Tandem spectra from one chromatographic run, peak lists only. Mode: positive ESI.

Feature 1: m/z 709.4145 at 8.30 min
strong (>30%): 707.399 709.414
medium (5-30%): 337.107 365.136
weak (<5%): 87.042 99.082 115.077 117.091 175.134 204.152 233.174 357.267 366.137 579.277 651.337 653.349 706.477 707.461

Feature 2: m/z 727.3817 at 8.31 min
strong (>30%): 337.105
medium (5-30%): 338.108 413.267 414.300 723.393 724.396 725.513
weak (<5%): 101.069 101.096 117.091 163.115 199.150 339.268 555.213 667.338 724.468 725.026 725.397

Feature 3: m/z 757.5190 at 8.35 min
strong (>30%): 757.520
medium (5-30%): 117.091 244.164 755.050 755.550
weak (<5%): 175.134 215.143 233.175 273.190 302.212 365.133 389.251 447.298 563.386 621.431 679.458 746.541 754.555

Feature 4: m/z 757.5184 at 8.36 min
strong (>30%): 757.520
medium (5-30%): 755.043 755.547
weak (<5%): 117.091 175.131 186.125 233.176 244.165 273.185 302.208 365.134 447.293 505.333 563.378 746.539 747.025 754.557 755.999

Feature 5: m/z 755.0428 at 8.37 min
strong (>30%): 755.042
medium (5-30%): 99.081 117.090 175.135 186.124 215.146 244.168 313.200 365.140 389.252 447.296 505.341 563.384 621.418 679.465 747.037 752.568 753.489

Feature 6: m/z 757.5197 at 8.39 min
strong (>30%): 757.520
medium (5-30%): 755.045 755.546
weak (<5%): 117.090 175.133 186.125 215.144 244.165 273.188 302.209 331.230 389.255 447.293 563.376 621.417 746.532 747.538 754.515

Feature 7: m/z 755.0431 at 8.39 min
strong (>30%): 117.091 175.135 389.254 447.291 505.335 755.042
medium (5-30%): 186.125 233.174 244.166 273.190 302.209 365.133 563.380 621.417 679.457 747.041 752.545 753.494

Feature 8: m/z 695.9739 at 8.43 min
strong (>30%): 87.045 693.501 695.977
medium (5-30%): 101.071 139.075 200.127 258.155 274.176 287.187 337.101 345.739 414.301 515.312 540.356 670.907 675.457 692.472 694.003

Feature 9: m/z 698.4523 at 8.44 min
strong (>30%): 698.452
medium (5-30%): 87.044 695.534 695.975 696.474 696.529
weak (<5%): 113.058 175.134 200.123 203.129 229.143 230.140 234.180 258.162 316.207 341.194 448.354 615.258

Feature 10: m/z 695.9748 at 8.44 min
strong (>30%): 87.044 693.504 695.974
medium (5-30%): 81.030 88.049 117.088 203.129 229.144 233.166 258.161 316.207 337.111 341.196 675.454 692.465 693.447 693.999 694.416

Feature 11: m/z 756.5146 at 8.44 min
strong (>30%): 756.510
medium (5-30%): 101.098 117.090 175.133 186.127 233.179 273.191 302.208 331.218 389.252 447.293 505.339 621.420 679.471 737.502 753.547 754.040 754.539

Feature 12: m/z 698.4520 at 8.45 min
strong (>30%): 695.972 696.477 698.453
medium (5-30%): 87.044 200.121 695.497 695.537
weak (<5%): 145.084 157.129 175.135 203.130 233.179 258.115 258.160 345.228 457.277 695.890 696.424

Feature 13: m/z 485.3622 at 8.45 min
strong (>30%): 483.381 485.362
medium (5-30%): 365.124 483.316
weak (<5%): 81.070 99.043 117.068 117.092 122.107 138.136 143.020 161.133 166.124 235.210 357.323 443.318 453.297 482.534

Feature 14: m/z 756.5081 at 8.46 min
strong (>30%): 756.514
medium (5-30%): 99.078 115.076 117.091 243.157 244.167 273.186 302.209 389.249 447.298 505.336 563.372 621.417 737.503 738.515 753.548 754.017 754.526

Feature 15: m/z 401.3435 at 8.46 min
strong (>30%): 135.121 399.308 401.339
medium (5-30%): 84.090 95.082 107.093 113.135 163.076 185.138 247.116 275.273 276.282 278.226 289.154 307.245 361.900 365.348 399.228

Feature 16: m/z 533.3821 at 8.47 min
strong (>30%): 533.381
medium (5-30%): 156.137 282.278 411.357 515.389 531.375 531.434
weak (<5%): 107.086 121.095 124.089 170.091 183.209 189.161 255.171 321.132 360.284 478.274 530.408

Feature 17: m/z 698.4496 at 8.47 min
strong (>30%): 698.453
medium (5-30%): 87.042 695.524 695.981 696.471 696.535
weak (<5%): 81.032 108.089 117.092 203.130 229.144 337.103 348.285 485.360 533.379 543.339 695.459 695.580

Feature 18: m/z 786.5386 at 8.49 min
strong (>30%): 786.544
medium (5-30%): 117.091 244.168 783.532 783.587 784.065 784.510 784.586
weak (<5%): 175.136 215.144 243.209 331.232 337.102 365.133 445.222 505.331 531.366 783.055

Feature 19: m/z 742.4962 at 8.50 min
strong (>30%): 742.496
medium (5-30%): 87.044 175.134 429.377 447.292 719.489 739.510 739.568 740.015 740.515 740.577
weak (<5%): 115.078 117.092 157.124 273.193 337.109 561.358 719.984

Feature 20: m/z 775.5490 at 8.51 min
strong (>30%): 117.092 175.133 186.126 233.175 244.165
medium (5-30%): 81.031 99.080 157.123 184.073 215.145 273.184 313.201 337.104 338.105 429.276 737.493 771.560 773.549

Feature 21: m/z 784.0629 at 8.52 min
strong (>30%): 117.091 233.176 750.582 780.448 781.586 784.064
medium (5-30%): 99.078 175.131 260.238 389.257 505.330 563.380 588.536 775.559 780.517 781.453 781.510 782.094

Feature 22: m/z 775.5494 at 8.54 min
strong (>30%): 117.091 175.133 186.123 215.145 233.175 244.166 389.252 505.333
medium (5-30%): 81.032 99.078 115.075 157.121 273.189 447.294 563.375 621.423 679.455 737.500

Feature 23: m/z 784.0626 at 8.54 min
strong (>30%): 117.090 175.133 447.299 784.065
medium (5-30%): 186.125 215.148 233.177 244.167 273.187 389.251 505.335 563.380 588.534 621.418 679.460 737.496 750.591 781.583

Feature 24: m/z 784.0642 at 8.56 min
strong (>30%): 117.090 175.133 781.584 784.064
medium (5-30%): 186.125 273.187 302.211 313.204 389.252 447.292 505.337 563.370 621.423 679.455 737.503 776.046 780.466 782.092

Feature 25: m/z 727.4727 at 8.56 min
strong (>30%): 727.474
medium (5-30%): 87.043 704.467 724.993 725.495
weak (<5%): 117.090 200.124 201.128 203.127 233.172 243.160 258.163 287.180 337.105 723.512 724.485 724.801 725.824

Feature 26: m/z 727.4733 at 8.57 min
strong (>30%): 724.999 725.498 727.476
medium (5-30%): 87.044
weak (<5%): 99.080 101.097 117.092 145.085 200.122 203.130 229.141 258.163 287.187 337.103 704.479 705.477 723.539 724.512

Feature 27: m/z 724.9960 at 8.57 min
strong (>30%): 87.043 723.481 724.991
medium (5-30%): 88.047 101.095 117.094 175.132 200.123 203.124 229.143 233.184 301.167 337.103 704.471 705.460 721.524 722.518 723.022

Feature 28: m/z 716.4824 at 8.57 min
strong (>30%): 87.044 200.124 262.253 534.492 696.541
medium (5-30%): 81.031 117.090 145.091 175.138 203.132 229.143 233.171 258.163 263.257 516.474 713.536 714.565 716.487

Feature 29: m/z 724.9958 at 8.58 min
strong (>30%): 87.044 724.994
medium (5-30%): 81.032 101.068 117.090 200.123 203.131 229.142 233.172 287.185 337.106 591.380 704.464 704.969 721.513 722.529 723.020 723.473

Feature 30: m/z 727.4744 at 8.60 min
strong (>30%): 724.995 727.473
medium (5-30%): 87.045 229.143 725.497
weak (<5%): 81.031 88.046 157.121 175.133 200.119 203.130 206.141 221.144 233.174 258.164 337.109 704.967 723.507

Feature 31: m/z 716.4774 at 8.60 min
strong (>30%): 87.044 200.121 229.144 516.477
medium (5-30%): 175.129 184.075 203.128 258.166 262.259 287.183 414.294 558.506 599.433 696.552 697.548 713.485 713.553 714.570

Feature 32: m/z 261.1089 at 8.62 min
strong (>30%): 261.109
medium (5-30%): 178.780 259.170 259.215
weak (<5%): 230.108

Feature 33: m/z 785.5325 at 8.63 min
strong (>30%): 785.535
medium (5-30%): 99.081 117.090 175.132 186.124 244.168 273.184 331.226 337.107 365.135 389.251 447.294 621.409 679.459 781.585 782.575 783.056 783.565

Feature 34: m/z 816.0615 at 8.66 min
strong (>30%): 816.066
medium (5-30%): 117.092 175.130 233.177 255.155 273.187 365.142 438.302 467.303 563.380 737.504 812.576 813.084 813.581 814.086
weak (<5%): 244.170 497.334 765.403

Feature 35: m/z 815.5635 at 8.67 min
strong (>30%): 815.563
medium (5-30%): 117.090 175.130 813.082 813.584
weak (<5%): 99.079 186.123 233.175 244.168 306.207 337.106 365.132 389.261 438.293 621.422 679.478 737.500 811.599

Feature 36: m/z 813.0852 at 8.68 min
strong (>30%): 117.091 809.471 809.590 810.468 810.607 813.084
medium (5-30%): 175.133 215.145 313.194 331.221 337.110 505.331 525.351 679.454 795.556 809.547 811.099 811.574

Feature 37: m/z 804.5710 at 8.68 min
strong (>30%): 117.093 175.133 233.173 244.164 273.192 291.218 302.207 313.200 447.287 802.560
medium (5-30%): 99.082 115.074 157.120 215.149 418.285 429.276 801.548 801.584

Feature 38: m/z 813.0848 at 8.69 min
strong (>30%): 117.091 175.133 737.510 813.085
medium (5-30%): 99.079 101.099 186.125 215.145 233.178 447.295 505.331 563.381 621.422 679.461 809.474 809.592 810.474 810.606

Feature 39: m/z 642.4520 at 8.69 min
strong (>30%): 642.451
medium (5-30%): 325.199 337.102 522.393 523.397 640.413
weak (<5%): 117.093 121.068 220.099 260.131 261.135 357.277 365.139 415.217 521.867 639.462 639.514 640.926

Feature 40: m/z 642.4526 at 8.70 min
strong (>30%): 642.452
medium (5-30%): 522.393
weak (<5%): 99.079 121.065 194.081 234.115 246.113 325.198 326.202 337.103 340.154 397.351 411.365 523.399 639.461 640.412 640.458 640.909

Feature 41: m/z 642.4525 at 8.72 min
strong (>30%): 642.452
medium (5-30%): 325.197 522.397
weak (<5%): 87.044 117.091 121.066 233.181 234.116 246.106 315.133 326.197 337.106 338.110 523.401 639.458 639.655 640.411 640.512

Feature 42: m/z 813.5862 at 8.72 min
strong (>30%): 117.090 447.292 563.374 813.584
medium (5-30%): 99.079 175.133 215.145 244.166 302.207 389.251 448.299 505.331 506.339 621.418 679.459 737.499 810.617 811.544

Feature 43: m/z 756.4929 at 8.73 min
strong (>30%): 756.497
medium (5-30%): 87.044 229.144 337.103 754.018 754.522
weak (<5%): 81.031 200.120 203.127 258.171 316.209 365.137 414.302 704.468 733.488 733.987 752.570 753.546

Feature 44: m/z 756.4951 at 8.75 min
strong (>30%): 756.495
medium (5-30%): 81.031 87.044 337.101 733.505 754.018 754.516
weak (<5%): 88.048 200.123 203.131 229.142 233.114 287.184 345.229 707.455 733.990 753.487 753.544

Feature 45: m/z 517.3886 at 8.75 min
strong (>30%): 233.114 517.388
medium (5-30%): 195.141 235.131 515.356
weak (<5%): 113.059 133.103 149.136 150.128 162.054 186.062 227.137 234.120 237.131 261.149 413.407 441.380 503.069

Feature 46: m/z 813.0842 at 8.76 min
strong (>30%): 813.085
medium (5-30%): 99.080 117.091 175.134 186.125 215.148 244.167 273.187 302.209 447.290 505.337 563.376 621.417 679.462 737.501 795.547 810.599 811.114

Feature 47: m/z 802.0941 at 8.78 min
strong (>30%): 99.081 101.096 115.075 117.091 175.134 186.124 215.146 233.174 244.167 273.187 331.226 389.252 447.293 505.338 563.377 621.417 795.544 800.547

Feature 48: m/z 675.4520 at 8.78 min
strong (>30%): 337.106 357.277 365.137 675.446
medium (5-30%): 157.123 235.165 299.258 300.267 337.067 338.109 358.279 366.144 672.482 672.970 673.477
weak (<5%): 233.187 283.261 652.435

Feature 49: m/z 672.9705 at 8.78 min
strong (>30%): 299.258 357.277 358.288 672.971
medium (5-30%): 141.128 157.125 181.126 206.134 300.256 313.206 317.172 355.265 669.424 669.533 669.929 670.438 670.469 671.007

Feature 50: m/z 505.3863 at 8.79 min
strong (>30%): 503.269 505.388
medium (5-30%): 335.228 457.273
weak (<5%): 108.084 123.117 133.103 137.097 160.095 184.886 225.879 265.176 318.160 366.138 367.282 371.133 420.270 502.350

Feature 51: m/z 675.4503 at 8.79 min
strong (>30%): 337.102 357.281 365.136 675.453
medium (5-30%): 135.118 299.258 300.260 358.285 366.138 672.484 672.967 673.470 673.637
weak (<5%): 147.120 157.125 206.141 215.173 265.256

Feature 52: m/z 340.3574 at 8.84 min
strong (>30%): 340.357
medium (5-30%): 163.075 338.105 338.347
weak (<5%): 85.098 88.074 89.079 100.076 102.091 105.032 116.110 136.098 158.156 261.265 322.323 337.104 338.055 338.207

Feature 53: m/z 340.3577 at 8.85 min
strong (>30%): 338.108 340.357
medium (5-30%): 163.076 338.344
weak (<5%): 85.108 88.074 102.091 121.103 128.105 130.120 158.158 199.190 295.191 301.278 321.127 322.820 327.160 337.107

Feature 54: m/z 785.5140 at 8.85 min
strong (>30%): 785.516
medium (5-30%): 87.045 229.145 763.007 783.040 783.544
weak (<5%): 159.138 200.118 203.126 233.176 261.172 299.148 445.223 733.486 763.502 781.567 783.194 783.859

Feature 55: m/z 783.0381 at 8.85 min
strong (>30%): 87.044 762.508 780.558 783.038
medium (5-30%): 81.033 99.080 115.072 175.129 203.129 739.509 763.010 763.509 779.474 779.520 779.571 780.456 781.060 781.515

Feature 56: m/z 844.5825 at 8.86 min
strong (>30%): 844.585
medium (5-30%): 175.136 365.136 841.224 841.591 842.107 842.608
weak (<5%): 87.045 117.090 215.144 390.291 545.368 679.461 737.513 795.545 840.594 842.035 842.233

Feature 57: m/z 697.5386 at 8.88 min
strong (>30%): 697.539
medium (5-30%): 414.301 695.542
weak (<5%): 101.072 157.122 175.133 201.164 215.185 243.171 323.256 339.265 340.271 357.282 358.283 397.275 415.301 695.321 695.968

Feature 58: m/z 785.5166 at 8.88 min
strong (>30%): 783.539 785.515
medium (5-30%): 87.044 258.166 783.037
weak (<5%): 117.091 200.122 203.127 337.109 419.256 445.238 475.286 719.529 762.504 763.010 763.510 782.585 782.905

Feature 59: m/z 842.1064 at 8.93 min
strong (>30%): 842.105
medium (5-30%): 117.090 175.133 215.145 302.208 331.212 389.250 447.293 505.333 563.377 621.419 679.457 680.461 737.508 795.539 833.590 839.629 840.132

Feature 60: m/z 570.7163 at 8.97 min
strong (>30%): 570.720
medium (5-30%): 267.182 283.281 284.287 310.311 311.313 312.314 328.338 337.105 567.574 568.578
weak (<5%): 175.133 186.122 227.807 281.295 282.286 329.343 563.376

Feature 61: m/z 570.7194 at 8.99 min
strong (>30%): 570.718
medium (5-30%): 99.044 117.092 247.836 282.281 283.282 284.285 300.309 310.315 311.315 312.317 315.154 329.342 505.340 567.571 568.582
weak (<5%): 328.342 447.292

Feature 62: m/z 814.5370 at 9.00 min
strong (>30%): 814.535
medium (5-30%): 87.044 791.529 812.061 812.564
weak (<5%): 81.033 115.074 117.090 175.135 200.120 203.130 258.167 287.189 316.204 337.107 763.498 792.037 811.614

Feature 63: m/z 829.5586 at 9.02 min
strong (>30%): 829.561
medium (5-30%): 87.043 99.081 117.090 175.133 186.126 215.148 233.173 244.167 447.297 505.341 563.369 621.424 795.545 806.553 807.063 827.075 827.580

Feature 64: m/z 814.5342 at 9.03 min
strong (>30%): 814.538
medium (5-30%): 87.044 791.530 792.039 811.629 812.058 812.564
weak (<5%): 101.095 117.090 200.127 203.129 229.140 258.162 475.281 591.372 762.500 792.542 810.587

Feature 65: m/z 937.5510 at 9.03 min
strong (>30%): 935.537 937.552
medium (5-30%): 337.111 677.279 765.574 766.588 807.413 881.491 935.690
weak (<5%): 251.128 558.407 693.338 779.411 805.393 863.287 879.469 881.626 935.618

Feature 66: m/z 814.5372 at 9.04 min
strong (>30%): 812.562 814.538
medium (5-30%): 87.044 791.538 811.626 812.060
weak (<5%): 81.031 99.081 101.095 117.089 203.129 229.135 261.174 707.457 764.181 792.036 793.037 811.981

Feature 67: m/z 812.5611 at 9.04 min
strong (>30%): 87.043 812.563
medium (5-30%): 81.032 99.080 117.082 145.082 200.120 365.131 475.289 545.367 763.011 791.528 792.036 792.543 809.583 810.078 810.580 810.629

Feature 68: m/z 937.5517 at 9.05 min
strong (>30%): 937.550
medium (5-30%): 695.293 751.345 807.411 935.535 935.692
weak (<5%): 189.086 255.163 319.189 677.286 705.342 733.438 751.278 777.408 779.396 825.434 881.482 934.653

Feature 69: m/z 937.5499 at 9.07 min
strong (>30%): 937.548
medium (5-30%): 751.363 807.413 881.483 935.546 935.703
weak (<5%): 289.988 337.104 377.154 679.485 723.346 765.565 766.569 780.431 880.609 933.642 934.547 934.642

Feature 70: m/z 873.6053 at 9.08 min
strong (>30%): 873.605
medium (5-30%): 871.126 871.630
weak (<5%): 99.080 117.090 175.135 233.175 389.251 447.295 505.335 563.376 621.420 679.460 737.505 795.550 853.592 870.113 870.610

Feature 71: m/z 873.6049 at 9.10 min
strong (>30%): 873.605
medium (5-30%): 871.128 871.631
weak (<5%): 117.092 175.133 215.145 273.191 389.253 505.334 563.380 621.416 622.435 679.468 737.501 795.545 853.589 870.120 870.620

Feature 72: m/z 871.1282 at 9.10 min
strong (>30%): 871.128
medium (5-30%): 99.081 117.091 175.133 331.217 389.257 447.295 505.332 563.380 621.425 679.460 680.460 737.503 795.546 853.591 862.624 868.648 869.150

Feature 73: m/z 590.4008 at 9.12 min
strong (>30%): 587.549 590.402
medium (5-30%): 186.125 588.548
weak (<5%): 81.030 117.091 233.176 247.831 267.175 273.184 302.213 305.867 380.244 389.249 447.290 505.334 587.180 587.482

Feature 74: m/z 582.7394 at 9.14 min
strong (>30%): 81.031 117.092 157.103 175.131 186.123 233.178 244.167 247.828 248.165 273.187 313.203 380.250 389.248 409.262 438.289 447.295 496.333 563.374

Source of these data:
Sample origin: Homo sapiens
Acquired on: maXis
Study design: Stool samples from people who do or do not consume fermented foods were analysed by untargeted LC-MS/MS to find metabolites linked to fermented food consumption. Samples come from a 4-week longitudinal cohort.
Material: feces
Study: Danone fermentation study
Tags: fecal, fermentation, fermented foods
Repository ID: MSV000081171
